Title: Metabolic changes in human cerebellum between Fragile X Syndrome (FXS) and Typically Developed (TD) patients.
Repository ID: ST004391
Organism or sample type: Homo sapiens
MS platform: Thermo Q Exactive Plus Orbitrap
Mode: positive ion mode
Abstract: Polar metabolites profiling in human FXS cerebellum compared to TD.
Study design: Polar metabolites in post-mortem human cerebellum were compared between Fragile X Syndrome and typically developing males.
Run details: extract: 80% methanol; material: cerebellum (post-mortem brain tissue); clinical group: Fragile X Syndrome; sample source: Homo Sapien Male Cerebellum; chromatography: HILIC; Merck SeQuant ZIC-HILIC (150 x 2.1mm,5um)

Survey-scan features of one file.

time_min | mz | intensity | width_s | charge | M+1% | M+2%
9.35 | 74.097 | 7.3e6 | 20 | - | - | -
9.35 | 156.991 | 2.0e6 | 19 | - | - | -
9.35 | 90.092 | 4.9e5 | 22 | - | - | -
9.40 | 123.040 | 3.6e5 | 83 | - | - | -
9.42 | 100.112 | 6.9e5 | 57 | - | - | -
9.45 | 241.031 | 5.1e5 | 12 | 1 | 7 | 9
9.47 | 118.087 | 3.5e5 | 6 | 1 | 8 | -
9.47 | 95.061 | 2.8e5 | 12 | - | - | -
9.52 | 74.097 | 7.3e6 | 9 | 1 | 5 | -
9.52 | 164.008 | 4.2e5 | 13 | - | - | -
9.54 | 142.026 | 1.2e6 | 13 | - | - | -
9.57 | 74.097 | 7.5e6 | 17 | 1 | 5 | -
9.57 | 104.107 | 2.6e6 | 4 | - | - | -
9.57 | 118.086 | 3.9e5 | 50 | - | - | -
9.59 | 156.991 | 1.8e6 | 28 | - | - | -
9.59 | 247.129 | 4.7e5 | 12 | 1 | 12 | -
9.67 | 132.077 | 5.1e5 | 6 | - | - | -
9.67 | 90.092 | 4.9e5 | 12 | - | - | -
9.72 | 233.149 | 1.3e6 | 9 | 1 | 10 | -
9.72 | 335.073 | 4.9e5 | 10 | 1 | 12 | -
9.74 | 104.107 | 8.5e7 | 7 | - | - | -
9.76 | 122.081 | 5.2e6 | 22 | 1 | 5 | -
9.76 | 132.077 | 6.3e5 | 6 | - | - | -
9.76 | 130.050 | 4.1e5 | 23 | - | - | -
9.79 | 88.076 | 5.1e6 | 29 | 1 | 5 | -
9.79 | 233.113 | 1.9e6 | 9 | 1 | 10 | -
9.81 | 104.107 | 9.8e7 | 10 | 1 | 0 | -
9.81 | 105.111 | 5.6e6 | 15 | 1 | 2 | -
9.81 | 95.061 | 3.1e5 | 31 | 1 | 12 | -
9.84 | 133.076 | 2.6e5 | 79 | - | - | -
9.86 | 74.097 | 7.4e6 | 9 | - | - | -
9.86 | 90.092 | 4.7e5 | 20 | - | - | -
9.88 | 83.061 | 2.7e5 | 28 | - | - | -
9.91 | 88.076 | 4.9e6 | 12 | - | - | -
9.93 | 113.108 | 2.2e6 | 41 | - | - | -
9.98 | 236.957 | 3.1e5 | 56 | - | - | -
10.01 | 74.097 | 7.4e6 | 9 | - | - | -
10.01 | 130.159 | 7.3e5 | 23 | - | - | -
10.01 | 142.948 | 3.2e5 | 34 | - | - | -
10.03 | 88.076 | 5.0e6 | 10 | 1 | 5 | -
10.05 | 104.071 | 3.4e5 | 22 | - | - | -
10.18 | 90.092 | 4.4e5 | 10 | - | - | -
10.18 | 83.061 | 3.0e5 | 309 | - | - | -
10.27 | 95.061 | 2.9e5 | 54 | - | - | -
10.32 | 88.076 | 5.1e6 | 21 | - | - | -
10.35 | 90.092 | 4.6e5 | 7 | - | - | -
10.40 | 74.097 | 6.8e6 | 12 | - | - | -
10.40 | 118.086 | 3.3e5 | 6 | - | - | -
10.42 | 305.098 | 3.6e6 | 10 | 1 | 11 | 2
10.42 | 350.155 | 2.5e6 | 10 | 1 | 14 | 2
10.42 | 148.060 | 1.1e6 | 12 | 1 | 6 | -
10.42 | 327.080 | 9.8e5 | 10 | 1 | 12 | -
10.42 | 343.054 | 4.9e5 | 10 | 1 | 13 | 7
10.42 | 133.076 | 2.7e5 | 118 | 1 | 14 | -
10.42 | 483.015 | 2.4e5 | 13 | 1 | 18 | 49
10.45 | 104.071 | 3.5e5 | 13 | - | - | -
10.47 | 122.081 | 2.6e6 | 6 | - | - | -
10.52 | 74.097 | 6.9e6 | 10 | - | - | -
10.52 | 203.150 | 6.7e5 | 16 | 1 | 12 | -
10.52 | 132.077 | 5.1e5 | 6 | - | - | -
10.54 | 130.159 | 7.2e5 | 41 | - | - | -
10.57 | 74.097 | 7.1e6 | 9 | - | - | -
10.57 | 113.108 | 2.3e6 | 41 | - | - | -
10.62 | 74.097 | 6.9e6 | 16 | - | - | -
10.79 | 132.077 | 3.2e5 | 6 | - | - | -
10.81 | 104.071 | 3.1e5 | 172 | - | - | -
10.88 | 74.097 | 6.9e6 | 9 | - | - | -
10.88 | 122.081 | 2.1e6 | 22 | - | - | -
10.88 | 90.092 | 4.5e5 | 25 | - | - | -
10.98 | 74.097 | 7.0e6 | 12 | - | - | -
11.01 | 88.076 | 4.7e6 | 9 | - | - | -
11.06 | 130.159 | 7.4e5 | 76 | - | - | -
11.10 | 74.097 | 6.9e6 | 13 | - | - | -
11.13 | 111.092 | 3.8e5 | 28 | - | - | -
11.18 | 171.113 | 7.4e5 | 105 | - | - | -
11.18 | 118.086 | 3.8e5 | 59 | - | - | -
11.20 | 74.097 | 6.8e6 | 7 | - | - | -
11.20 | 90.092 | 4.7e5 | 28 | 1 | 6 | -
11.25 | 113.108 | 2.0e6 | 7 | - | - | -
11.25 | 89.079 | 2.4e5 | 19 | - | - | -
11.37 | 74.097 | 6.9e6 | 6 | - | - | -
11.42 | 123.041 | 3.3e5 | 44 | - | - | -
11.45 | 74.097 | 7.0e6 | 12 | - | - | -
11.45 | 122.081 | 2.2e6 | 10 | - | - | -
11.49 | 90.092 | 4.4e5 | 15 | - | - | -
11.49 | 118.086 | 3.6e5 | 10 | - | - | -
11.52 | 88.076 | 5.0e6 | 7 | - | - | -
11.52 | 156.991 | 2.0e6 | 95 | - | - | -
11.52 | 136.022 | 2.6e5 | 219 | - | - | -
11.66 | 113.108 | 2.0e6 | 26 | - | - | -
11.71 | 161.128 | 6.2e5 | 19 | 1 | 8 | -
11.71 | 123.040 | 3.2e5 | 12 | - | - | -
11.78 | 74.097 | 7.2e6 | 23 | - | - | -
11.83 | 156.991 | 2.0e6 | 25 | - | - | -
11.91 | 88.076 | 5.1e6 | 28 | - | - | -
11.93 | 122.081 | 2.1e6 | 12 | - | - | -
11.95 | 74.097 | 6.8e6 | 6 | - | - | -
12.05 | 74.097 | 7.0e6 | 15 | - | - | -
12.05 | 156.991 | 2.0e6 | 30 | - | - | -
12.07 | 158.986 | 8.2e5 | 281 | - | - | -
12.10 | 88.076 | 5.2e6 | 22 | - | - | -
12.10 | 122.081 | 2.2e6 | 10 | - | - | -
12.15 | 90.092 | 4.7e5 | 23 | - | - | -
12.17 | 113.108 | 2.0e6 | 26 | - | - | -
12.29 | 74.097 | 6.8e6 | 10 | - | - | -
12.29 | 122.081 | 2.0e6 | 7 | - | - | -
12.29 | 113.108 | 2.0e6 | 7 | - | - | -
12.32 | 137.071 | 4.4e5 | 19 | - | - | -
12.34 | 74.097 | 7.2e6 | 10 | - | - | -
12.37 | 130.159 | 7.0e5 | 30 | - | - | -
12.44 | 113.108 | 2.0e6 | 35 | - | - | -
12.49 | 88.076 | 5.2e6 | 17 | - | - | -
12.49 | 147.113 | 2.6e6 | 15 | 1 | 7 | -
12.49 | 130.086 | 1.2e6 | 17 | 1 | 6 | -
12.49 | 84.081 | 3.9e5 | 17 | - | - | -
12.49 | 232.165 | 3.1e5 | 15 | - | - | -
12.51 | 250.051 | 5.4e5 | 17 | 1 | 8 | 8
12.51 | 191.103 | 2.4e5 | 17 | 1 | 10 | -
12.53 | 122.081 | 2.1e6 | 33 | - | - | -
12.56 | 95.061 | 3.1e5 | 19 | - | - | -
12.61 | 90.092 | 4.9e5 | 12 | - | - | -
12.63 | 111.092 | 4.1e5 | 64 | - | - | -
12.68 | 88.076 | 5.1e6 | 7 | - | - | -
12.75 | 95.061 | 2.9e5 | 6 | - | - | -
12.80 | 74.097 | 7.7e6 | 12 | - | - | -
12.83 | 90.092 | 4.8e5 | 15 | - | - | -
12.83 | 322.077 | 3.7e5 | 13 | 1 | 12 | -
12.87 | 130.159 | 6.9e5 | 89 | - | - | -
12.87 | 111.092 | 4.2e5 | 55 | - | - | -
12.87 | 118.086 | 3.7e5 | 23 | - | - | -
12.87 | 95.061 | 3.0e5 | 26 | - | - | -
12.95 | 74.097 | 7.3e6 | 16 | - | - | -
12.95 | 113.108 | 2.0e6 | 28 | - | - | -
12.99 | 175.119 | 1.3e7 | 19 | 1 | 6 | -
12.99 | 197.101 | 3.7e5 | 20 | 1 | 11 | -
13.09 | 74.097 | 7.0e6 | 4 | - | - | -
13.09 | 90.092 | 4.7e5 | 13 | - | - | -
13.12 | 88.076 | 5.5e6 | 15 | - | - | -
13.14 | 122.081 | 2.0e6 | 23 | - | - | -
13.14 | 123.040 | 3.1e5 | 33 | - | - | -
13.16 | 74.097 | 6.8e6 | 6 | 1 | 0 | -
13.29 | 95.061 | 2.9e5 | 20 | - | - | -
13.31 | 88.076 | 5.4e6 | 12 | 1 | 5 | -
13.38 | 74.097 | 7.3e6 | 10 | - | - | -
13.38 | 90.092 | 5.1e5 | 29 | - | - | -
13.38 | 118.086 | 3.5e5 | 68 | - | - | -
13.48 | 122.081 | 1.9e6 | 9 | - | - | -
13.48 | 113.108 | 1.8e6 | 25 | - | - | -
13.48 | 123.040 | 3.3e5 | 19 | - | - | -
13.50 | 123.055 | 3.4e5 | 325 | - | - | -
13.53 | 74.097 | 6.9e6 | 6 | 1 | 0 | -
13.58 | 122.081 | 1.9e6 | 10 | - | - | -
13.65 | 95.061 | 2.8e5 | 12 | 1 | 7 | -
13.67 | 74.097 | 6.9e6 | 12 | - | - | -
13.75 | 74.097 | 6.9e6 | 6 | - | - | -
13.77 | 122.081 | 1.9e6 | 12 | - | - | -
13.77 | 158.986 | 7.8e5 | 32 | - | - | -
13.79 | 88.076 | 5.2e6 | 12 | - | - | -
13.79 | 123.040 | 3.3e5 | 17 | - | - | -
13.84 | 123.055 | 3.6e5 | 25 | - | - | -
13.89 | 113.108 | 1.8e6 | 31 | - | - | -
13.89 | 111.092 | 3.8e5 | 13 | - | - | -
13.89 | 133.076 | 2.9e5 | 109 | - | - | -
13.96 | 90.092 | 4.9e5 | 22 | - | - | -
13.96 | 123.040 | 3.3e5 | 10 | - | - | -
14.01 | 104.071 | 2.8e5 | 41 | - | - | -
14.04 | 88.076 | 5.3e6 | 15 | - | - | -
14.04 | 122.081 | 1.9e6 | 22 | - | - | -
14.06 | 133.076 | 2.8e5 | 9 | - | - | -
14.11 | 88.076 | 5.2e6 | 6 | - | - | -
14.11 | 90.092 | 4.9e5 | 7 | - | - | -
14.13 | 74.097 | 7.2e6 | 31 | 1 | 0 | -
14.30 | 133.076 | 2.8e5 | 13 | - | - | -
14.33 | 95.061 | 3.0e5 | 42 | - | - | -
14.35 | 123.041 | 3.4e5 | 31 | 1 | 17 | -
14.37 | 88.076 | 5.2e6 | 6 | - | - | -
14.37 | 130.159 | 6.7e5 | 15 | - | - | -
14.40 | 74.097 | 7.1e6 | 7 | - | - | -
14.40 | 111.092 | 3.8e5 | 12 | - | - | -
14.40 | 118.086 | 3.4e5 | 15 | 1 | 7 | -
14.40 | 104.071 | 2.5e5 | 25 | - | - | -
14.42 | 113.108 | 1.8e6 | 28 | - | - | -
14.42 | 90.092 | 5.6e5 | 22 | - | - | -
14.42 | 133.076 | 3.0e5 | 20 | - | - | -
14.45 | 74.097 | 7.5e6 | 9 | - | - | -
14.52 | 88.076 | 5.3e6 | 6 | - | - | -
14.52 | 95.061 | 3.0e5 | 13 | - | - | -
14.59 | 90.092 | 4.7e5 | 6 | - | - | -
14.59 | 111.092 | 4.0e5 | 19 | - | - | -
14.59 | 118.086 | 3.5e5 | 36 | - | - | -
14.62 | 123.040 | 3.4e5 | 16 | 1 | 6 | -
14.62 | 89.079 | 2.8e5 | 74 | - | - | -
14.71 | 133.076 | 3.1e5 | 6 | - | - | -
14.71 | 95.061 | 3.0e5 | 19 | - | - | -
14.74 | 90.092 | 5.2e5 | 16 | - | - | -
14.76 | 74.097 | 7.1e6 | 13 | - | - | -
14.76 | 88.076 | 5.3e6 | 7 | - | - | -
14.79 | 111.092 | 4.1e5 | 22 | - | - | -
14.81 | 88.076 | 5.5e6 | 9 | - | - | -
14.86 | 123.041 | 3.1e5 | 20 | - | - | -
